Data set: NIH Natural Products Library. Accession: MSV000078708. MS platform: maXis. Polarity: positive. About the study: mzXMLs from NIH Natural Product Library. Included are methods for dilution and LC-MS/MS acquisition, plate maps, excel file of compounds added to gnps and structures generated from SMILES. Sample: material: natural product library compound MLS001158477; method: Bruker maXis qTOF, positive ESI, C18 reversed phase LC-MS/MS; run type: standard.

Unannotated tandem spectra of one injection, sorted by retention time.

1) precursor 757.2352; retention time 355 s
peaks = [(754.514, 750), (677.258, 714), (635.066, 714), (634.996, 464), (632.060, 1000), (623.324, 661), (599.770, 500), (593.721, 518), (537.788, 464), (512.004, 732), (489.113, 536), (474.072, 446), (473.058, 536), (472.053, 643), (471.907, 679), (407.181, 571), (371.157, 875), (358.156, 946), (338.776, 982), (337.096, 786), (326.903, 446), (305.762, 679), (305.216, 607), (265.160, 482), (238.138, 571), (199.089, 696), (175.043, 964), (150.973, 643)]

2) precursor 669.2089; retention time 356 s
peaks = [(657.418, 554), (611.534, 646), (611.328, 616), (597.340, 985), (587.226, 554), (570.462, 816), (454.810, 631), (413.202, 539), (406.184, 585), (399.223, 646), (371.154, 492), (357.152, 831), (331.177, 569), (330.251, 569), (278.887, 1000), (267.834, 539), (266.013, 908), (248.927, 492), (235.195, 569), (202.076, 554), (201.071, 631), (184.101, 662), (173.006, 554), (171.062, 569), (158.962, 554), (156.062, 539), (141.054, 569), (135.005, 646)]

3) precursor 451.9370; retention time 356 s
peaks = [(369.008, 47), (367.012, 133), (351.999, 57), (350.998, 92), (342.016, 91), (341.007, 271), (340.011, 67), (339.014, 182), (322.999, 253), (322.008, 88), (321.001, 198), (280.012, 46), (243.088, 245), (242.121, 43), (242.083, 1000), (203.846, 48)]

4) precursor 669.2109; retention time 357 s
peaks = [(667.454, 627), (667.411, 695), (629.696, 712), (618.732, 678), (611.343, 1000), (523.016, 610), (520.279, 559), (499.361, 678), (478.176, 661), (435.213, 695), (419.199, 576), (419.093, 576), (418.857, 763), (408.164, 712), (407.172, 576), (389.198, 593), (365.182, 559), (359.197, 610), (343.883, 559), (332.174, 576), (303.144, 644), (301.148, 899), (276.119, 678), (262.093, 729), (246.912, 627), (246.087, 559), (183.102, 627), (155.069, 712)]

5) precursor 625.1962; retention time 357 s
peaks = [(601.804, 827), (598.075, 750), (591.217, 654), (577.128, 711), (576.669, 711), (563.421, 865), (545.575, 711), (536.312, 865), (518.483, 789), (513.267, 693), (501.931, 827), (482.805, 769), (449.820, 693), (449.073, 1000), (301.172, 846), (262.103, 827), (232.096, 731), (227.114, 731), (216.093, 962), (214.120, 769), (200.101, 827), (172.093, 673), (158.065, 711), (142.101, 693), (133.099, 654), (132.086, 981), (127.034, 827), (107.974, 943)]

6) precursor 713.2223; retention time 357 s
peaks = [(668.071, 320), (652.412, 520), (647.171, 533), (612.717, 480), (602.024, 413), (580.739, 360), (566.117, 427), (543.796, 347), (498.077, 293), (490.986, 307), (475.981, 320), (474.046, 427), (472.431, 187), (465.801, 333), (465.148, 680), (455.243, 227), (434.918, 320), (371.157, 1000), (360.859, 453), (348.879, 493), (334.849, 493), (317.061, 533), (304.966, 453), (290.083, 253), (282.994, 626), (277.145, 626), (276.840, 533), (207.098, 533)]

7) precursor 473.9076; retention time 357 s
peaks = [(472.063, 462), (458.323, 355), (441.317, 194), (421.194, 75), (407.067, 365), (406.176, 430), (405.158, 516), (388.159, 409), (387.153, 409), (369.129, 215), (360.129, 430), (333.118, 301), (321.149, 452), (319.205, 365), (313.305, 54), (304.108, 441), (303.112, 1000), (291.073, 452), (288.085, 387), (272.109, 527), (271.974, 301), (241.167, 280), (240.987, 387), (176.952, 387), (166.171, 365), (145.103, 828), (133.987, 613)]

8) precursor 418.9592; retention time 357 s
peaks = [(392.156, 447), (388.068, 377), (387.068, 1000), (362.052, 509), (361.059, 369), (358.081, 360), (357.101, 518), (325.070, 500), (314.073, 482), (307.076, 403), (301.099, 447), (299.099, 570), (285.036, 386), (283.104, 395), (271.052, 430), (270.087, 439), (267.060, 491), (243.012, 412), (238.066, 412), (210.197, 369), (196.028, 474), (181.069, 386), (151.046, 465), (148.052, 798), (137.063, 360), (133.032, 684), (105.139, 360), (103.058, 369)]

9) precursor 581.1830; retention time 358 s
peaks = [(579.143, 655), (577.860, 535), (575.599, 586), (537.138, 465), (535.958, 569), (521.165, 948), (510.286, 931), (509.279, 552), (490.982, 638), (471.238, 586), (469.235, 741), (399.243, 500), (378.975, 535), (375.205, 759), (353.277, 517), (315.341, 500), (298.887, 759), (271.138, 586), (259.128, 707), (227.123, 638), (219.076, 759), (215.070, 1000), (199.090, 707), (196.854, 724), (191.160, 707), (188.058, 690), (160.033, 655), (155.072, 931)]

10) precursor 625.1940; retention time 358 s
peaks = [(623.428, 468), (622.419, 1000), (615.568, 710), (557.320, 580), (554.294, 855), (553.319, 629), (525.472, 484), (514.259, 677), (474.103, 500), (462.667, 548), (449.115, 548), (391.199, 500), (371.151, 532), (368.865, 726), (361.059, 500), (357.137, 661), (343.341, 661), (323.837, 532), (264.791, 468), (260.932, 484), (232.096, 597), (209.094, 645), (186.109, 613), (174.959, 742), (171.064, 629), (170.094, 500), (163.942, 790), (127.033, 774)]

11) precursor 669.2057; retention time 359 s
peaks = [(584.101, 585), (570.397, 830), (566.160, 774), (553.596, 94), (543.938, 94), (531.144, 1000), (520.134, 453), (509.787, 717), (455.239, 491), (419.215, 434), (415.094, 472), (400.895, 736), (388.154, 642), (375.172, 755), (371.166, 925), (371.139, 887), (365.140, 509), (358.134, 679), (357.137, 849), (309.781, 679), (299.951, 774), (286.887, 830), (253.007, 811), (251.102, 868), (214.956, 94)]

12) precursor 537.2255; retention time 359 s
peaks = [(523.289, 610), (497.269, 559), (479.256, 746), (479.186, 559), (466.253, 695), (463.262, 627), (427.224, 729), (398.122, 661), (355.983, 729), (336.856, 1000), (323.057, 695), (320.369, 661), (305.140, 627), (287.144, 542), (281.102, 678), (258.891, 542), (251.954, 678), (231.084, 814), (215.091, 526), (214.125, 526), (199.092, 797), (187.088, 661), (186.090, 746), (183.102, 949), (156.072, 627), (140.082, 593), (130.015, 593), (127.035, 678)]
